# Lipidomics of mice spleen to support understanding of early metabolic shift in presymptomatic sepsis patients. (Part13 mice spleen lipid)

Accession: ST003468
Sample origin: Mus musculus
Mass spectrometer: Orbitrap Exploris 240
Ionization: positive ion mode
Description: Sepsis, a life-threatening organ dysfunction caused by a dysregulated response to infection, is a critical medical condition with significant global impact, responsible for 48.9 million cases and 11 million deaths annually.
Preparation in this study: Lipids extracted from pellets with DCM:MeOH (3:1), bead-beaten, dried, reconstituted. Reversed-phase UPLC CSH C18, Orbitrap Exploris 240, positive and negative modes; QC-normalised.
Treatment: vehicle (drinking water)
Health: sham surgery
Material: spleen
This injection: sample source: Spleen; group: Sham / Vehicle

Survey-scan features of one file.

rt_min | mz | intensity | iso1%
15.22 | 1292.385 | 3.6e6 | 123
15.22 | 1471.959 | 1.7e6 | 83
15.22 | 970.844 | 1.3e6 | 65
15.22 | 1449.980 | 1.2e6 | 91
15.22 | 914.783 | 1.0e6 | 76
15.22 | 942.815 | 6.1e5 | 63
15.22 | 958.848 | 6.1e5 | 54
15.22 | 670.635 | 5.4e5 | 45
15.22 | 840.707 | 4.9e5 | -
15.22 | 936.822 | 4.0e5 | 59
15.22 | 1348.448 | 3.6e5 | 116
15.22 | 371.241 | 3.6e5 | -
15.22 | 956.829 | 3.4e5 | 86
15.23 | 675.591 | 4.8e5 | 39
15.23 | 1493.932 | 3.8e5 | 71
15.23 | 897.750 | 3.5e5 | -
15.27 | 841.747 | 1.9e6 | 121
15.27 | 841.246 | 1.0e6 | -
15.27 | 1356.310 | 4.3e5 | -
15.29 | 1493.022 | 1.1e6 | 73
15.29 | 1452.462 | 8.3e5 | 125
15.29 | 1438.457 | 7.8e5 | 123
15.29 | 1411.347 | 5.5e5 | -
15.29 | 893.721 | 4.9e5 | -
15.29 | 908.791 | 4.3e5 | 55
15.29 | 1411.255 | 3.7e5 | 119
15.30 | 1156.402 | 3.6e6 | 111
15.30 | 919.737 | 6.2e5 | -
15.30 | 1451.457 | 4.6e5 | -
15.32 | 712.645 | 6.1e5 | 44
15.32 | 1114.300 | 5.2e5 | 106
15.35 | 1427.371 | 6.5e5 | 116
15.35 | 1426.369 | 4.5e5 | -
15.36 | 1027.784 | 6.0e5 | 139
15.36 | 854.723 | 5.0e5 | 54
15.38 | 738.661 | 4.3e5 | 46
15.39 | 820.738 | 4.4e5 | 56
15.40 | 764.677 | 1.2e6 | 50
15.40 | 769.632 | 6.1e5 | 53
15.40 | 785.607 | 3.4e5 | 57
